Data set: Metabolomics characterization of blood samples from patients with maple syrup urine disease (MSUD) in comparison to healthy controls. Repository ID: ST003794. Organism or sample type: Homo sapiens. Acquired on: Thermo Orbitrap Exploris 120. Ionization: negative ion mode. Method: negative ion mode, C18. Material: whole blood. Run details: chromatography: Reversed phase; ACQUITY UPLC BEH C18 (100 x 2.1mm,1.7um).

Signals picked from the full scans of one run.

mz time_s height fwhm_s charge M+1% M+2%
563.5952 435 4.0e5 20 - - -
548.5562 435 3.5e5 5 - - -
115.9250 435 3.3e5 9 - - -
217.8650 435 3.2e5 2 - - -
602.5939 435 2.9e5 14 - - -
286.7719 436 2.3e6 9 - - -
165.8936 436 2.2e6 12 - - -
282.7777 436 1.7e6 17 - - -
325.7705 436 1.4e6 11 - - -
253.8351 436 1.3e6 29 - - -
358.7072 436 1.0e6 5 - - -
476.6209 436 7.1e5 8 - - -
164.8968 436 5.7e5 5 - - -
242.7900 436 5.7e5 6 - - -
267.8119 436 5.6e5 11 - - -
292.8065 436 5.5e5 15 - - -
356.7099 436 5.5e5 5 - - -
532.5820 436 5.2e5 5 - - -
304.7429 436 5.2e5 7 - - -
410.7475 436 5.1e5 5 - - -
321.8226 436 4.9e5 7 - - -
490.5978 436 4.7e5 3 - - -
536.5764 436 4.3e5 6 - - -
389.7204 436 3.9e5 8 - - -
296.8005 436 3.7e5 12 - - -
145.0497 436 3.4e5 40 - - -
161.8491 436 3.2e5 4 - - -
377.7837 436 3.1e5 6 - - -
125.8723 436 3.1e5 6 - - -
352.7619 436 2.9e5 7 - - -
189.8573 436 3.1e6 5 - - -
226.8160 436 1.4e6 12 - - -
159.8592 436 9.4e5 4 - - -
177.8441 436 9.2e5 4 - - -
119.9065 436 7.8e5 4 - - -
122.8931 436 7.4e5 15 - - -
418.6626 436 7.1e5 9 - - -
223.8855 436 7.0e5 4 - - -
215.8680 436 6.6e5 2 - - -
474.6237 436 5.5e5 7 - - -
468.7059 436 5.0e5 19 - - -
255.8322 436 4.8e5 10 - - -
494.5918 436 4.5e5 5 - - -
434.6363 436 4.3e5 6 - - -
346.7272 436 4.1e5 10 - - -
356.7837 436 3.7e5 24 - - -
211.8302 436 3.4e5 4 - - -
533.5903 436 3.3e5 4 - - -
118.9297 437 3.2e6 32 - - -
209.8333 437 3.0e6 5 - - -
327.7677 437 2.0e6 10 - - -
251.8380 437 1.3e6 23 - - -
193.8789 437 9.5e5 26 - - -
354.7865 437 9.1e5 17 - - -
387.7232 437 8.0e5 10 - - -
445.6813 437 7.3e5 19 - - -
416.6656 437 6.8e5 8 - - -
360.7041 437 6.8e5 10 - - -
343.7412 437 6.5e5 6 - - -
383.7289 437 6.3e5 11 - - -
170.8540 437 5.5e5 11 - - -
404.6856 437 5.1e5 7 - - -
432.6393 437 5.0e5 11 - - -
559.6009 437 4.4e5 9 - - -
550.5531 437 4.0e5 9 - - -
240.7928 437 3.9e5 10 - - -
244.7871 437 3.9e5 7 - - -
359.0746 437 3.8e5 7 - - -
310.7774 437 3.7e5 9 - - -
546.6323 437 3.7e5 9 - - -
160.8036 437 3.6e5 3 - - -
379.8081 437 3.5e5 29 - - -
331.7620 437 3.4e5 19 - - -
337.7964 437 3.2e5 7 - - -
345.7386 437 3.0e5 7 - - -
300.7487 437 1.9e6 7 - - -
302.7459 437 1.2e6 8 - - -
112.8949 437 1.2e6 12 - - -
166.8598 437 1.2e6 8 - - -
168.8569 437 1.2e6 17 - - -
329.7648 437 1.1e6 9 - - -
385.7261 437 1.0e6 20 - - -
742.5385 437 8.9e5 4 1 49 -
298.7514 437 8.9e5 6 - - -
443.6844 437 8.5e5 10 - - -
92.9441 437 5.6e5 10 - - -
191.8545 437 5.4e5 6 - - -
92.9112 437 5.2e5 20 - - -
486.6768 437 4.9e5 9 - - -
459.6582 437 4.9e5 10 - - -
362.7015 437 4.7e5 5 - - -
403.6969 437 4.6e5 9 - - -
401.6997 437 4.6e5 6 - - -
184.8309 437 4.3e5 6 - - -
376.6778 437 3.9e5 5 - - -
318.7198 437 3.9e5 4 - - -
830.5905 438 1.1e6 4 - - -
316.7225 438 6.2e5 2 - - -
146.9700 438 5.9e5 6 - - -
461.6556 438 5.8e5 6 - - -
